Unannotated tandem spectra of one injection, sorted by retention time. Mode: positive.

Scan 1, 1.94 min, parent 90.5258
88.024  100%;
79.020  51%;
89.020  43%;
80.035  42%;
88.926  4%

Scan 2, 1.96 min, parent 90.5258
88.024  100%;
79.018  80%;
88.114  8%

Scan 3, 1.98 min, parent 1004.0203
943.987  100%;
945.979  31%;
447.448  25%;
607.439  25%;
330.037  23%;
739.131  23%;
944.981  22%;
462.917  21%;
483.245  20%;
842.060  20%

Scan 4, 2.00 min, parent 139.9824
139.984  100%;
137.002  68%;
116.964  62%;
97.063  46%;
80.948  37%;
113.964  34%;
126.964  34%;
121.976  30%;
98.955  29%;
82.027  29%

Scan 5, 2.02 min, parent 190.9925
149.964  100%;
167.977  95%;
130.083  75%;
139.981  49%;
144.003  44%;
87.045  34%;
125.986  34%;
162.006  31%;
105.034  27%;
166.982  26%

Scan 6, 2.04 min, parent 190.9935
167.976  100%;
149.966  67%;
87.042  42%;
143.995  41%;
139.984  37%;
130.107  26%;
178.113  26%;
144.961  24%;
124.127  23%;
130.085  23%

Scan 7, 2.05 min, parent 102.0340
88.024  100%;
79.018  28%;
84.958  24%;
97.029  24%;
82.022  14%;
87.999  13%;
77.078  10%;
88.090  5%;
79.941  4%;
90.938  4%

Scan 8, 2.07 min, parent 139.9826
139.982  100%;
118.041  52%;
116.968  49%;
80.890  44%;
108.966  44%;
95.118  43%;
105.077  36%;
121.970  34%;
82.031  33%;
98.061  26%

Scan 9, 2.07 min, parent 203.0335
162.011  100%;
186.032  79%;
128.020  67%;
174.208  66%;
125.014  64%;
162.057  59%;
178.995  59%;
184.938  58%;
168.070  56%;
143.048  55%

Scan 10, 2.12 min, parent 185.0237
143.997  100%;
180.020  62%;
84.960  52%;
129.052  52%;
162.004  50%;
142.970  50%;
163.943  43%;
117.978  42%;
152.062  40%;
125.992  39%

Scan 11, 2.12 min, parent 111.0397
79.018  100%;
88.021  97%;
99.016  71%;
87.003  50%;
97.031  47%;
109.020  37%;
88.003  34%;
97.134  22%;
96.008  11%

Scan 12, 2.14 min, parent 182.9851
141.959  100%;
159.969  86%;
97.967  85%;
113.966  74%;
162.007  50%;
100.931  43%;
143.062  39%;
152.045  36%;
164.994  36%;
165.086  32%

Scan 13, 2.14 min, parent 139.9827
139.982  100%;
82.026  36%;
122.975  35%;
116.970  31%;
95.087  31%;
126.969  30%;
124.074  29%;
95.973  13%;
100.117  12%;
130.836  5%

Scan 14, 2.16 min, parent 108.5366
105.032  100%;
103.023  87%;
106.033  73%;
97.027  70%;
98.016  61%

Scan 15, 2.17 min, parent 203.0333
162.010  100%;
116.978  83%;
143.994  80%;
130.083  75%;
198.144  60%;
144.994  54%;
169.978  48%;
105.032  47%;
75.903  45%;
157.998  44%

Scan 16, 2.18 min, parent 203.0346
143.999  100%;
130.089  56%;
100.026  32%;
185.992  31%;
186.013  31%;
162.967  31%;
164.009  30%;
181.007  30%;
181.949  30%;
201.099  29%

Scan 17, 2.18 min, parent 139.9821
139.981  100%;
82.026  78%;
121.023  56%;
116.964  52%;
104.032  48%;
108.968  48%;
122.964  33%;
126.041  32%;
118.000  6%

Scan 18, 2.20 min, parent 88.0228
88.022  100%;
86.022  61%;
81.752  5%

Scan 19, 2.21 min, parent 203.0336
143.997  100%;
180.018  62%;
144.987  44%;
101.058  43%;
130.091  42%;
144.017  39%;
144.101  36%;
109.105  35%;
146.841  35%;
162.006  35%

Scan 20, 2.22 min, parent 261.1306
143.998  100%;
144.024  91%;
178.156  85%;
240.099  84%;
113.095  76%;
162.007  76%;
240.059  76%;
220.046  70%;
187.056  68%;
181.982  62%

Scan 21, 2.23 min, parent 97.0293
97.026  100%;
84.961  68%

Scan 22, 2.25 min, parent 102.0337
88.022  100%;
79.018  55%;
79.035  29%;
97.026  18%;
84.958  16%;
100.028  6%

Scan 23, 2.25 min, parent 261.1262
203.035  100%;
193.999  78%;
112.979  74%;
162.007  71%;
219.048  71%;
216.969  60%;
251.942  60%;
144.006  55%;
251.081  53%;
259.118  49%

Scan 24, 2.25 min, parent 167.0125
143.998  100%;
125.987  89%;
84.960  78%;
121.975  48%;
89.058  47%;
144.980  46%;
163.026  45%;
98.957  44%;
149.969  43%;
87.865  41%

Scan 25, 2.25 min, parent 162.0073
139.985  100%;
143.997  69%;
139.050  60%;
142.036  53%;
131.018  48%;
138.985  48%;
126.987  47%;
138.060  42%;
162.006  39%;
126.965  37%

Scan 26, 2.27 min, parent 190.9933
167.978  100%;
130.084  40%;
87.042  26%;
168.979  22%;
139.057  19%;
161.102  19%;
148.974  17%;
170.060  17%;
116.974  16%;
97.957  15%

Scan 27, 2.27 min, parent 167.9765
167.976  100%;
84.959  66%;
139.982  32%;
95.048  31%;
126.048  28%;
126.947  28%;
146.050  26%;
125.984  24%;
166.053  24%;
143.996  24%

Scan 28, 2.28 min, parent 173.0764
132.008  100%;
173.078  67%;
126.010  49%;
165.114  49%;
150.018  47%;
115.980  45%;
109.103  44%;
143.998  42%;
114.089  38%;
131.932  36%

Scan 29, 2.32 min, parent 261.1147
144.000  100%;
259.118  50%;
133.051  48%;
196.942  46%;
246.016  46%;
190.989  45%;
214.930  45%;
245.106  42%;
192.057  40%;
225.148  40%

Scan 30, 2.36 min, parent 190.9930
167.977  100%;
130.085  55%;
139.982  30%;
166.981  28%;
105.032  25%;
136.119  25%;
105.977  22%;
128.987  22%;
84.972  20%;
98.975  20%

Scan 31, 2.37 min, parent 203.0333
162.006  100%;
143.999  77%;
85.102  59%;
187.100  57%;
130.084  53%;
160.976  53%;
158.005  51%;
144.105  50%;
203.032  49%;
190.119  48%

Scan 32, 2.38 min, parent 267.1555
267.158  100%;
130.082  52%;
236.074  50%;
261.103  42%;
222.225  41%;
177.024  40%;
193.100  39%;
168.960  39%;
176.977  39%;
227.979  38%

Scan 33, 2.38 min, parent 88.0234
88.024  100%;
79.021  93%;
86.254  22%

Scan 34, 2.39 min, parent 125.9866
84.962  100%;
124.036  66%;
102.967  56%;
120.988  46%;
109.024  40%;
110.059  39%;
108.958  31%;
103.953  5%

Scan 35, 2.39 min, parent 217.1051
217.107  100%;
179.022  26%;
125.988  23%;
201.063  22%;
82.011  21%;
179.110  21%;
160.986  20%;
195.048  20%;
199.058  19%;
193.064  16%

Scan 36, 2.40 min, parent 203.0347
130.085  100%;
143.996  89%;
131.973  82%;
162.008  72%;
168.096  53%;
169.028  43%;
161.067  43%;
178.987  42%;
163.943  41%;
170.061  41%

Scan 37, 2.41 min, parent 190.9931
167.978  100%;
149.967  48%;
130.086  29%;
139.981  27%;
158.053  26%;
148.972  26%;
143.996  24%;
94.007  22%;
87.047  21%;
190.995  20%

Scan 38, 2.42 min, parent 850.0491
808.000  100%;
563.957  36%;
850.037  36%;
300.905  33%;
456.255  31%;
648.928  30%;
573.180  30%;
695.976  27%;
226.119  25%;
357.957  24%

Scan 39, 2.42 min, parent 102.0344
79.015  100%;
88.022  75%;
100.031  71%;
97.028  62%;
102.034  54%

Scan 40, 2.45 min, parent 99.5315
97.028  100%;
88.022  56%;
96.012  46%;
87.002  37%;
77.998  33%;
97.991  32%;
80.037  25%;
88.057  24%;
90.950  24%;
92.951  21%

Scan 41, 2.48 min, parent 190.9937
167.974  100%;
130.086  53%;
150.967  46%;
105.963  41%;
168.977  40%;
182.073  33%;
126.039  32%;
97.065  31%;
148.094  29%;
125.994  28%

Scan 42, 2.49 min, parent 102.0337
88.022  100%;
79.018  75%;
97.028  36%;
97.052  22%;
100.033  18%;
82.020  17%;
89.020  16%;
91.029  16%;
84.959  12%;
100.099  9%

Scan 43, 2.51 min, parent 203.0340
162.008  100%;
143.995  86%;
144.011  83%;
144.990  79%;
126.124  72%;
130.084  62%;
163.005  60%;
201.009  59%;
200.975  58%;
101.950  53%

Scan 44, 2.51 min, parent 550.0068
337.101  100%;
505.872  42%;
257.986  38%;
529.191  38%;
521.018  38%;
526.994  37%;
339.946  36%;
529.013  35%;
518.999  34%;
519.507  34%

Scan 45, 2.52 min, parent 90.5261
88.023  100%;
89.022  36%;
79.018  14%;
87.008  4%

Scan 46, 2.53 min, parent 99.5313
88.023  100%;
97.030  46%;
96.006  24%;
91.951  21%

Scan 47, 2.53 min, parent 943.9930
943.993  100%;
591.410  26%;
556.909  22%;
254.105  20%;
446.842  20%;
662.833  17%;
386.467  16%;
518.991  15%;
337.104  14%;
565.968  14%

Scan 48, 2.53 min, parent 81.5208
79.016  100%;
78.852  35%;
79.030  35%;
79.322  19%;
77.237  8%

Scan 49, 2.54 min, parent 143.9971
84.958  100%;
97.990  73%;
125.986  60%;
86.062  48%;
103.957  46%;
141.048  45%;
99.046  43%;
104.008  40%;
125.099  34%;
122.020  33%

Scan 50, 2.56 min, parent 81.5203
79.018  100%;
79.076  19%;
79.101  5%;
75.960  4%

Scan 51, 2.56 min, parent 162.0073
125.101  100%;
130.052  96%;
149.983  96%;
162.005  96%;
74.976  91%;
127.072  87%;
120.021  85%;
151.071  82%;
152.037  81%;
160.001  79%

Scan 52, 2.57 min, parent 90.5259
88.022  100%;
79.019  53%;
87.004  23%;
88.960  12%;
77.014  12%;
79.906  7%

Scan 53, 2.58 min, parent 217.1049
217.103  100%;
164.096  26%;
194.986  26%;
196.137  26%;
176.092  20%;
178.010  17%;
172.094  15%;
194.967  15%;
195.039  15%;
175.080  14%

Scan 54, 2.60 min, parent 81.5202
79.018  100%;
79.526  29%;
79.950  15%;
80.015  11%

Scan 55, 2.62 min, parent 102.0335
84.958  100%;
100.032  80%;
97.026  77%;
79.019  74%;
88.025  57%;
100.105  26%

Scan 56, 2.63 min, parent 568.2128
337.104  100%;
339.939  32%;
428.159  31%;
565.169  28%;
455.449  28%;
467.196  26%;
231.176  25%;
537.488  25%;
322.928  24%;
519.508  24%

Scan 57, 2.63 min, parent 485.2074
172.098  100%;
254.099  68%;
157.107  28%;
317.046  28%;
424.936  28%;
87.043  24%;
384.121  24%;
341.234  23%;
403.177  23%;
448.736  23%

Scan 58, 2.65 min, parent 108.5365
106.033  100%;
97.029  93%;
90.950  80%;
105.018  69%;
97.992  54%;
90.906  53%;
99.026  46%;
97.079  27%

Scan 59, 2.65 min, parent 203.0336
162.009  100%;
180.017  92%;
186.116  76%;
178.998  64%;
184.042  63%;
120.052  60%;
84.963  54%;
162.998  53%;
142.976  52%;
179.115  52%

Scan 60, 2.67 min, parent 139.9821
139.980  100%;
127.048  48%;
99.081  44%;
97.067  38%;
116.961  36%;
80.945  34%;
99.893  26%;
93.937  22%;
122.064  20%

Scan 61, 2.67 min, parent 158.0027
106.991  100%;
95.973  70%;
126.039  59%;
158.006  57%;
105.036  54%;
87.043  51%;
115.961  51%;
114.015  49%;
149.978  49%;
97.067  48%

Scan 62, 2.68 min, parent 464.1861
254.109  100%;
233.074  84%;
254.102  54%;
360.391  49%;
248.257  48%;
267.054  47%;
289.943  41%;
382.234  41%;
434.212  40%;
234.087  39%

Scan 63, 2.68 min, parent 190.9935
167.978  100%;
149.941  54%;
127.097  46%;
84.959  42%;
179.051  42%;
130.105  42%;
168.979  41%;
169.975  41%;
87.048  40%;
148.989  40%

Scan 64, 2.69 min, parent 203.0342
162.008  100%;
190.973  66%;
84.961  65%;
160.077  63%;
130.089  62%;
162.116  55%;
186.008  50%;
160.983  48%;
180.130  47%;
180.015  46%

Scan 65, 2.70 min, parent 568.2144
337.104  100%;
414.861  67%;
426.146  62%;
457.458  59%;
379.367  55%;
227.059  53%;
367.130  51%;
451.501  51%;
391.022  50%;
458.173  50%

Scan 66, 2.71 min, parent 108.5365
96.007  100%;
97.028  93%;
97.988  93%;
89.009  82%;
106.045  72%;
98.022  61%;
87.063  21%

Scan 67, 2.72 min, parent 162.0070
139.978  100%;
162.004  83%;
140.034  64%;
107.941  63%;
160.072  62%;
144.001  61%;
108.022  59%;
140.011  58%;
152.033  58%;
149.064  56%

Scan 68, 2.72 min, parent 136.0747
136.075  100%;
94.078  47%;
94.063  30%;
96.081  30%

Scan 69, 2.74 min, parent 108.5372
87.002  100%;
97.032  69%;
106.033  50%;
98.018  49%;
86.928  37%;
90.064  34%

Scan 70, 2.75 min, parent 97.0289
89.510  100%;
97.026  84%

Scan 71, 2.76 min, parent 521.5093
498.490  100%;
507.494  98%;
507.998  77%;
365.151  67%;
469.572  62%;
368.964  58%;
353.959  54%;
386.475  48%;
498.990  48%;
516.494  47%

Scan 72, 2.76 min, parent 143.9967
122.020  100%;
102.068  92%;
134.913  71%;
131.953  63%;
98.073  60%;
125.983  60%;
84.959  54%;
125.956  51%;
121.968  45%;
98.977  44%

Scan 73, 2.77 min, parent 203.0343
143.997  100%;
162.010  34%;
198.074  30%;
178.997  26%;
180.016  24%;
179.041  24%;
118.943  23%;
185.049  21%;
194.110  21%;
144.103  19%

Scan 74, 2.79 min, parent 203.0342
143.999  100%;
171.068  64%;
159.047  58%;
125.137  57%;
174.182  57%;
169.053  54%;
174.072  54%;
160.988  52%;
191.110  52%;
167.071  51%

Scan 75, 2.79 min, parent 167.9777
125.985  100%;
143.994  83%;
167.981  74%;
149.954  64%;
116.983  61%;
162.007  55%;
112.011  49%;
125.097  49%;
139.982  46%;
144.961  44%

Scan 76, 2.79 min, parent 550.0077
337.107  100%;
368.983  67%;
448.184  52%;
149.059  50%;
519.523  50%;
308.673  46%;
321.929  44%;
400.073  44%;
442.478  42%;
466.286  42%

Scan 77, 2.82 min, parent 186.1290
162.007  100%;
163.112  86%;
123.086  68%;
101.054  57%;
126.954  54%;
127.092  51%;
137.964  51%;
149.973  51%;
181.124  51%;
141.088  50%

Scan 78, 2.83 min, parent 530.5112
519.020  100%;
291.038  60%;
279.849  51%;
518.865  50%;
404.499  46%;
471.115  45%;
510.520  45%;
393.144  43%;
478.949  43%;
487.314  43%

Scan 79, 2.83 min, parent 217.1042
217.105  100%;
194.972  23%;
74.933  22%;
177.991  22%;
199.996  22%;
125.988  22%;
130.988  22%;
109.101  21%;
207.084  21%;
183.104  21%

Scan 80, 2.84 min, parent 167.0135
125.989  100%;
84.959  90%;
143.996  74%;
124.088  58%;
163.028  38%;
140.951  36%;
102.968  35%;
105.034  33%;
149.963  33%;
149.086  32%

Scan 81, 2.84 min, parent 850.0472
807.997  100%;
336.815  68%;
850.036  64%;
409.376  63%;
320.931  52%;
393.877  50%;
628.832  50%;
742.996  50%;
581.967  50%;
743.570  47%

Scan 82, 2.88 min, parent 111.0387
99.011  100%;
97.026  65%;
97.008  61%;
106.031  59%;
88.023  55%;
87.000  54%;
79.015  51%;
91.025  48%;
92.949  19%

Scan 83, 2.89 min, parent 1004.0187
943.977  100%;
526.487  56%;
943.782  53%;
498.489  50%;
786.235  48%;
694.099  48%;
399.929  43%;
606.312  43%;
913.905  43%;
691.018  41%

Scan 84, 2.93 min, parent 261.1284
222.007  100%;
197.007  90%;
144.002  89%;
204.039  89%;
209.060  89%;
220.976  80%;
203.991  79%;
195.956  75%;
216.022  75%;
134.023  74%

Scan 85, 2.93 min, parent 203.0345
162.005  100%;
101.060  50%;
144.992  47%;
112.085  45%;
161.097  44%;
143.812  41%;
148.094  41%;
187.089  41%;
160.968  41%;
130.086  39%

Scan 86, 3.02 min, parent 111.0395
88.023  100%;
97.029  86%;
99.014  59%;
100.032  30%;
109.033  27%;
79.018  21%;
87.002  21%;
99.085  7%;
103.057  7%

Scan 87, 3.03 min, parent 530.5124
518.998  100%;
383.794  73%;
443.491  71%;
451.499  66%;
388.008  65%;
133.063  63%;
327.219  62%;
508.527  57%;
427.497  55%;
437.303  55%

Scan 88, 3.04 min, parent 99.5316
88.024  100%;
97.028  82%;
89.043  69%;
96.010  47%;
79.017  46%;
97.992  43%;
91.025  43%;
90.948  38%;
88.966  20%

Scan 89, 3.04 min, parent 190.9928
167.976  100%;
168.974  71%;
130.088  47%;
149.968  34%;
180.037  34%;
148.102  32%;
190.995  30%;
98.955  29%;
165.981  29%;
86.057  28%

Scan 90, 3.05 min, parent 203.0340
162.006  100%;
130.096  45%;
190.092  44%;
101.061  41%;
180.045  41%;
94.051  40%;
144.000  35%;
160.988  34%;
115.974  32%;
191.009  32%

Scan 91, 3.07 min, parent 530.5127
519.510  100%;
520.011  51%;
303.986  50%;
395.477  44%;
464.725  44%;
342.933  43%;
293.032  42%;
501.202  42%;
277.063  42%;
499.521  41%

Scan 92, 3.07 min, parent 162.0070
139.985  100%;
143.026  56%;
121.071  54%;
105.036  53%;
143.997  50%;
84.961  46%;
140.977  44%;
102.970  32%;
138.992  31%;
105.110  9%

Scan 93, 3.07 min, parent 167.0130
125.988  100%;
160.996  77%;
105.984  62%;
144.070  62%;
149.971  60%;
145.014  59%;
84.959  57%;
139.980  55%;
164.994  54%;
107.956  53%

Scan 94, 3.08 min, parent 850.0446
808.007  100%;
777.825  69%;
809.004  65%;
275.945  60%;
850.043  57%;
584.561  55%;
249.902  53%;
715.950  51%;
540.886  50%;
388.075  50%

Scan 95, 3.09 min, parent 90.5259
88.023  100%;
79.020  98%;
90.523  65%;
88.535  33%;
78.695  26%;
85.523  25%;
88.109  9%

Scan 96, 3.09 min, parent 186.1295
162.011  100%;
144.000  91%;
163.119  90%;
180.020  63%;
181.123  62%;
97.992  58%;
118.939  54%;
125.017  48%;
145.021  47%;
116.004  45%

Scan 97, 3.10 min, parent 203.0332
143.997  100%;
162.993  77%;
101.062  69%;
179.070  59%;
123.039  57%;
95.080  56%;
198.139  56%;
150.041  51%;
162.008  49%;
99.058  47%

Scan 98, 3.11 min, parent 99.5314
88.025  100%;
97.026  32%;
87.003  27%;
91.999  27%;
79.018  20%;
87.928  7%

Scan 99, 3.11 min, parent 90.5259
88.022  100%;
79.019  30%;
80.039  13%;
88.073  6%;
80.057  4%

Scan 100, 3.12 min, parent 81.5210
79.018  100%;
79.051  9%;
79.088  6%

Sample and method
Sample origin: Homo sapiens
Mass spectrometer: maXis (Bruker Daltonics maXis series)
Preparation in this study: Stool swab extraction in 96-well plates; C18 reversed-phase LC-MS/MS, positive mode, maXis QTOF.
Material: human stool
Dataset: High/Low Biomass Swab/Extraction Study - C18-LC-MS/MS - Positive polarity
MassIVE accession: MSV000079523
